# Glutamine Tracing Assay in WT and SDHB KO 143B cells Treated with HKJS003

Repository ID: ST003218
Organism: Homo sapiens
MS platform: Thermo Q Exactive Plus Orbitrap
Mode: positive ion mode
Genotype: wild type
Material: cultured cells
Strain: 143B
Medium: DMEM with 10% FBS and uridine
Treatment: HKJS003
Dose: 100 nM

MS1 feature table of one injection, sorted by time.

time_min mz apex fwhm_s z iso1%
3.32 339.264 3.5e4 31 - -
3.32 251.201 3.3e4 68 - -
3.32 425.138 3.1e4 19 - -
3.32 214.099 3.0e4 38 - -
3.32 198.113 2.9e4 39 - -
3.32 678.479 2.5e4 16 - -
3.35 169.097 4.9e4 28 - -
3.35 105.074 3.8e4 10 - -
3.35 326.208 3.5e4 38 - -
3.37 97.040 2.0e5 12 - -
3.37 144.066 8.6e4 29 - -
3.37 399.027 6.1e4 13 - -
3.37 138.055 4.3e4 51 - -
3.37 83.086 3.8e4 52 - -
3.37 160.097 3.3e4 36 - -
3.37 532.411 3.0e4 32 - -
3.37 429.279 3.0e4 13 - -
3.37 980.277 2.9e4 15 - -
3.37 494.567 2.4e4 15 - -
3.40 168.090 1.9e5 15 - -
3.40 180.130 1.0e5 36 - -
3.40 178.115 9.3e4 23 - -
3.40 178.133 4.7e4 32 - -
3.40 297.243 4.5e4 118 - -
3.40 85.011 4.2e4 10 - -
3.40 277.118 4.1e4 23 - -
3.40 236.073 2.9e4 10 - -
3.40 351.330 2.4e4 9 - -
3.40 141.051 2.4e4 15 - -
3.40 206.190 2.4e4 16 - -
3.42 139.098 2.0e5 15 - -
3.42 119.049 7.1e4 52 - -
3.42 191.129 5.2e4 142 - -
3.42 182.165 3.7e4 17 - -
3.42 131.016 3.4e4 13 - -
3.42 203.139 3.2e4 20 - -
3.42 72.045 3.2e4 35 - -
3.42 244.191 2.9e4 33 - -
3.42 97.065 2.6e4 9 - -
3.44 576.466 4.9e4 76 - -
3.44 512.416 4.7e4 129 - -
3.44 500.090 3.7e4 26 - -
3.44 89.055 3.5e4 52 - -
3.44 168.102 3.4e4 42 - -
3.44 220.170 3.0e4 9 - -
3.44 107.071 2.3e4 13 - -
3.47 104.071 4.4e5 29 - -
3.47 91.055 2.8e5 62 - -
3.47 170.092 1.5e5 17 - -
3.47 119.086 5.5e4 74 - -
3.47 113.060 3.1e4 25 - -
3.47 100.040 2.9e4 33 - -
3.49 176.038 6.7e4 22 - -
3.52 188.092 6.0e4 17 - -
3.52 494.082 4.7e4 23 - -
3.52 247.173 4.1e4 31 - -
3.52 210.113 3.5e4 57 - -
3.52 250.093 3.1e4 7 - -
3.52 502.374 2.7e4 13 - -
3.54 179.120 6.5e4 35 - -
3.54 479.111 6.0e4 26 - -
3.54 590.427 4.3e4 70 - -
3.54 123.048 4.2e4 26 - -
3.54 405.200 4.0e4 9 - -
3.54 538.389 3.2e4 48 - -
3.54 114.055 3.1e4 19 - -
3.54 134.071 3.1e4 26 - -
3.57 297.091 4.8e4 48 - -
3.57 118.091 4.6e4 28 - -
3.57 319.284 4.5e4 126 - -
3.57 126.103 4.3e4 132 - -
3.57 193.109 4.2e4 17 - -
3.57 75.094 3.4e4 122 - -
3.57 184.181 2.6e4 20 - -
3.57 202.144 2.4e4 12 - -
3.59 246.170 3.5e5 26 - -
3.59 167.154 2.4e5 6 - -
3.59 118.123 1.3e5 51 - -
3.59 152.082 4.4e4 70 - -
3.59 140.069 3.2e4 13 - -
3.59 143.154 2.5e4 16 - -
3.61 178.115 9.8e4 44 - -
3.61 222.149 3.6e4 39 - -
3.61 228.196 3.1e4 51 - -
3.61 704.578 3.0e4 22 - -
3.61 188.129 2.8e4 20 - -
3.61 123.092 2.6e4 10 - -
3.61 197.103 2.4e4 6 - -
3.64 478.108 1.9e5 41 - -
3.64 483.409 4.0e4 102 - -
3.64 138.103 3.7e4 36 - -
3.64 163.098 3.1e4 38 - -
3.64 168.138 3.1e4 70 - -
3.64 634.453 3.0e4 13 - -
3.66 154.087 8.1e4 25 - -
3.66 178.129 7.8e4 52 - -
3.66 221.074 4.8e4 109 - -
3.66 269.247 2.7e4 29 - -
3.69 252.109 1.2e5 19 - -
3.69 151.035 3.0e4 15 - -
3.69 280.163 3.0e4 10 - -
3.71 134.060 1.6e5 7 - -
3.71 234.185 3.4e4 52 - -
3.71 177.139 3.4e4 64 - -
3.71 220.170 2.8e4 44 - -
3.71 198.149 2.4e4 12 - -
3.71 747.570 2.2e4 10 - -
3.74 121.040 3.7e5 17 1 9
3.74 130.164 5.9e4 35 - -
3.74 74.099 5.4e4 12 - -
3.74 118.091 4.5e4 29 - -
3.74 301.156 3.5e4 35 - -
3.74 150.103 2.8e4 7 - -
3.76 139.050 2.9e5 23 - -
3.76 244.154 5.3e4 30 - -
3.76 222.112 5.0e4 25 - -
3.76 207.018 4.6e4 113 - -
3.76 201.160 3.7e4 42 - -
3.76 156.077 3.4e4 35 - -
3.76 166.123 3.3e4 17 - -
3.76 152.017 2.9e4 26 - -
3.76 230.175 2.4e4 15 - -
3.78 105.045 1.1e5 126 - -
3.78 120.056 8.8e4 10 - -
3.78 473.305 2.9e4 35 - -
3.78 154.134 2.6e4 10 - -
3.78 319.055 2.6e4 29 - -
3.81 230.248 7.6e4 26 - -
3.81 141.139 4.9e4 94 - -
3.81 133.064 3.6e4 9 - -
3.81 149.060 3.1e4 67 - -
3.81 314.269 3.0e4 15 - -
3.81 160.133 2.4e4 12 - -
3.83 357.147 6.3e4 83 - -
3.83 130.154 5.8e4 55 - -
3.83 215.158 4.8e4 136 - -
3.83 190.032 4.1e4 125 - -
3.83 161.096 4.1e4 58 - -
3.83 186.222 3.4e4 78 - -
3.83 533.443 3.3e4 44 - -
3.83 256.176 2.9e4 20 - -
3.86 196.078 2.8e5 14 1 15
3.86 124.040 1.0e5 13 - -
3.86 195.081 8.4e4 12 - -
3.86 209.154 4.4e4 68 - -
3.86 163.112 4.0e4 71 - -
3.86 515.413 4.0e4 103 - -
3.86 273.059 3.7e4 14 - -
3.88 124.076 3.0e5 16 - -
3.88 171.078 2.0e5 13 - -
3.88 274.055 1.3e5 12 - -
3.88 560.471 1.2e5 112 1 33
3.88 118.065 1.1e5 16 - -
3.88 229.155 1.1e5 32 - -
3.88 347.141 8.4e4 13 - -
3.88 105.045 8.0e4 6 - -
3.88 193.098 6.7e4 13 - -
3.88 106.066 5.9e4 17 - -
3.88 265.109 5.5e4 20 - -
3.88 138.055 5.0e4 10 - -
3.88 153.077 4.7e4 22 - -
3.88 178.036 3.7e4 110 - -
3.88 523.601 3.3e4 62 - -
3.88 223.169 3.2e4 68 - -
3.88 339.264 3.2e4 28 - -
3.88 206.190 2.7e4 22 - -
3.90 113.071 9.8e4 62 - -
3.90 84.064 4.7e4 93 - -
3.90 149.082 4.1e4 41 - -
3.90 209.013 3.9e4 15 - -
3.90 385.178 3.5e4 55 - -
3.90 208.133 3.4e4 35 - -
3.90 154.061 3.2e4 20 - -
3.90 131.165 3.1e4 35 - -
3.90 532.411 2.9e4 17 - -
3.90 272.071 2.7e4 13 - -
3.93 139.087 8.5e4 22 - -
3.93 377.326 5.2e4 141 - -
3.93 126.128 4.9e4 106 - -
3.93 232.170 4.6e4 109 - -
3.93 351.330 2.9e4 20 - -
3.93 184.133 2.4e4 16 - -
3.95 72.081 2.5e5 45 - -
3.95 206.118 5.7e4 61 - -
3.95 193.002 3.4e4 35 - -
3.95 170.051 3.4e4 9 - -
3.95 78.956 3.0e4 20 - -
3.95 96.056 2.7e4 12 - -
3.98 162.055 1.1e5 16 - -
3.98 122.060 4.6e4 22 - -
3.98 212.033 3.8e4 23 - -
3.98 395.356 3.3e4 32 - -
3.98 233.150 3.2e4 28 - -
3.98 199.133 2.6e4 10 - -
4.00 240.102 4.5e4 15 - -
4.00 283.104 3.8e4 22 - -
4.00 114.055 3.8e4 23 - -
4.00 159.100 3.4e4 49 - -
4.00 198.113 2.7e4 23 - -
4.03 128.954 3.1e5 71 - -
4.03 151.062 1.2e5 17 - -
4.03 105.045 9.6e4 15 - -
4.03 383.218 4.2e4 103 - -
4.03 576.466 4.1e4 28 - -
4.03 185.165 3.4e4 13 - -
4.03 158.081 3.3e4 36 - -
4.03 718.575 3.2e4 23 - -
4.03 154.990 3.2e4 57 - -
4.03 227.164 3.1e4 10 - -
4.03 561.475 2.8e4 23 - -
4.05 104.071 5.0e5 23 - -
4.05 85.029 7.7e4 17 - -
4.05 167.082 5.8e4 42 - -
4.05 708.512 5.1e4 116 - -
4.05 532.411 2.8e4 7 - -
4.05 774.637 2.6e4 16 - -
4.05 237.185 2.6e4 16 - -
4.05 187.108 2.2e4 12 - -
4.07 277.199 7.5e4 85 - -
4.07 151.116 5.0e4 19 - -
4.07 284.331 3.3e4 29 - -
4.07 680.480 3.3e4 10 - -
4.10 113.035 7.5e4 15 - -
4.10 140.107 6.4e4 91 - -
4.10 371.163 5.7e4 67 - -
4.10 246.152 4.2e4 119 - -
4.10 163.123 3.2e4 17 - -
4.12 156.999 8.4e4 15 - -
4.12 144.102 4.4e4 51 - -
4.12 118.091 4.3e4 10 - -
4.12 140.069 3.8e4 28 - -
4.12 153.091 3.7e4 99 - -
4.12 149.082 3.5e4 10 - -
4.12 571.461 3.2e4 30 - -
4.12 210.112 3.0e4 32 - -
4.12 168.139 3.0e4 28 - -
4.12 520.333 2.7e4 23 - -
4.15 163.076 3.4e4 28 - -
4.15 232.167 3.3e4 16 - -
4.15 393.298 2.8e4 16 - -
4.17 336.110 1.3e5 26 - -
4.17 269.161 9.4e4 25 - -
4.17 214.100 3.4e4 45 - -
4.17 148.994 3.1e4 20 - -
4.17 168.102 3.1e4 15 - -
4.20 72.081 2.6e5 28 - -
4.20 157.097 5.9e4 54 - -
4.20 264.125 5.4e4 15 - -
4.22 105.045 9.0e4 12 - -
4.22 337.102 3.5e4 17 - -
4.22 158.165 2.2e4 20 - -
4.24 144.928 1.2e5 65 - -
4.24 269.101 1.1e5 16 - -
4.24 172.043 7.1e4 33 - -
4.24 185.129 3.4e4 19 - -
4.24 222.149 2.4e4 15 - -
4.27 271.095 8.3e4 16 - -
4.27 197.129 7.3e4 19 - -
4.29 104.071 4.7e5 6 - -
4.29 251.078 1.4e5 14 - -
4.29 266.080 6.2e4 14 - -
4.29 141.051 3.9e4 29 - -
4.29 231.080 3.7e4 25 - -
4.29 138.103 3.0e4 25 - -
4.29 148.043 2.8e4 10 - -
4.29 156.150 2.6e4 16 - -
4.32 114.111 5.4e4 162 - -
4.32 273.060 4.9e4 17 - -
4.32 118.091 4.9e4 12 - -
4.32 439.383 4.5e4 134 - -
4.32 556.442 4.4e4 48 - -
4.32 154.990 3.4e4 14 - -
4.32 200.201 2.7e4 13 - -
4.34 372.243 1.3e5 40 - -
4.34 99.056 1.2e5 198 - -
4.34 234.185 2.8e4 13 - -
4.34 180.138 2.3e4 17 - -
4.36 88.022 2.3e5 19 - -
4.36 257.113 7.8e4 19 - -
4.36 183.149 4.8e4 103 - -
4.36 119.085 4.3e4 40 - -
4.36 213.149 4.2e4 120 - -
4.36 121.102 3.6e4 17 - -
4.36 351.330 3.5e4 10 - -
4.36 149.082 3.5e4 13 - -
4.39 134.027 3.7e5 17 - -
4.39 90.056 3.5e5 7 - -
4.39 267.174 3.1e5 23 1 17
4.39 113.048 4.7e4 13 - -
4.39 219.134 4.3e4 27 - -
4.39 634.453 3.5e4 30 - -
4.39 455.185 2.7e4 10 - -
4.41 260.072 2.4e5 20 - -
4.41 140.038 9.1e4 19 - -
4.41 144.175 5.2e4 27 - -
4.41 258.109 5.1e4 17 - -
4.41 139.988 4.0e4 74 - -
4.41 485.191 4.0e4 10 - -
4.41 289.153 3.7e4 13 - -
4.41 155.082 3.5e4 22 - -
4.41 168.102 3.4e4 13 - -
4.41 150.103 2.3e4 13 - -
4.41 154.134 2.3e4 6 - -
4.44 151.087 5.5e4 32 - -
4.44 305.125 4.3e4 9 - -
4.44 82.066 4.0e4 30 - -
4.44 663.454 4.0e4 72 - -
4.44 184.181 3.8e4 29 - -
4.44 97.040 3.6e4 35 - -
4.44 746.564 3.5e4 13 - -
4.44 150.078 3.2e4 25 - -
4.44 306.300 3.2e4 9 - -
4.46 140.071 9.7e4 14 - -
4.46 98.023 9.6e4 10 - -
4.46 132.066 8.8e4 30 - -
4.46 220.085 8.4e4 27 - -
4.46 463.209 8.2e4 12 - -
4.46 678.479 4.0e4 16 - -
4.46 199.133 3.5e4 20 - -
4.48 185.100 1.1e5 24 - -
4.48 176.038 8.1e4 17 - -
4.48 72.045 5.7e4 36 - -
4.48 166.065 3.9e4 75 - -
4.48 243.097 3.7e4 17 - -
4.48 215.103 3.5e4 23 - -
4.48 590.273 3.0e4 6 - -
4.51 203.111 3.2e5 23 - -
4.51 324.092 2.1e5 26 - -
4.51 174.113 1.2e5 24 - -
4.51 116.035 1.1e5 17 - -
4.51 98.023 1.1e5 9 - -
4.51 156.102 1.0e5 37 - -
4.51 265.176 8.7e4 14 - -
4.51 453.188 7.9e4 26 - -
4.51 245.118 7.0e4 23 - -
4.51 130.164 6.0e4 35 - -
4.51 298.096 5.8e4 26 - -
4.51 180.102 4.6e4 56 - -
4.51 137.082 4.2e4 116 - -
4.51 140.069 3.6e4 33 - -
4.51 345.077 3.3e4 16 - -
4.51 260.161 3.0e4 9 - -
4.51 121.088 2.8e4 33 - -
4.53 264.082 3.9e5 29 - -
4.53 221.116 3.6e5 24 - -
4.53 483.193 3.2e5 19 1 20
4.53 447.214 2.0e5 14 1 19
4.53 469.197 1.9e5 14 - -
4.53 505.175 1.6e5 19 - -
4.53 369.150 1.2e5 20 - -
4.53 492.272 1.2e5 14 - -
4.53 143.154 1.0e5 30 - -
4.53 323.095 7.4e4 17 - -
4.53 446.218 7.2e4 11 - -
4.53 264.126 5.3e4 17 - -
4.53 289.274 4.9e4 68 - -
4.53 355.112 4.8e4 20 - -
4.53 476.307 4.2e4 96 - -
4.53 108.081 3.9e4 45 - -
4.53 105.074 3.7e4 13 - -
4.53 186.149 3.1e4 17 - -
4.53 97.992 3.0e4 16 - -
4.56 220.107 5.2e5 24 - -
4.56 193.097 3.0e5 11 - -
4.56 137.059 2.4e5 16 - -
4.56 209.104 1.6e5 24 - -
4.56 375.098 1.2e5 27 - -
4.56 220.145 1.0e5 22 - -
4.56 220.149 9.8e4 14 - -
4.56 220.012 8.8e4 16 - -
4.56 220.089 8.3e4 11 - -
4.56 165.114 5.3e4 17 - -
4.56 468.200 5.1e4 11 - -
4.56 499.167 5.0e4 13 - -
4.56 304.075 4.8e4 24 - -
4.56 521.149 4.4e4 14 - -
4.56 182.165 3.9e4 14 - -
4.58 126.066 1.9e5 22 - -
4.58 124.076 1.2e5 26 - -
4.58 160.097 1.1e5 23 - -
4.58 220.153 9.7e4 16 - -
4.58 220.015 7.1e4 16 - -
4.58 213.123 5.5e4 46 - -
4.58 212.100 4.6e4 10 - -
4.58 156.150 4.5e4 14 - -
4.58 185.129 4.3e4 26 - -
4.58 100.040 3.7e4 29 - -
4.60 220.127 4.9e5 26 - -
4.60 115.070 3.8e5 6 - -
4.60 246.114 3.5e5 17 - -
4.60 220.104 2.8e5 23 1 21
4.60 139.053 1.6e5 13 - -
4.60 220.136 1.5e5 20 - -
4.60 244.104 1.5e5 20 - -
4.60 346.074 1.0e5 27 - -
4.60 283.114 7.9e4 24 - -
4.60 290.124 7.5e4 21 - -
4.60 220.163 7.2e4 14 - -
4.60 142.086 6.9e4 66 - -
4.60 576.258 5.7e4 22 - -
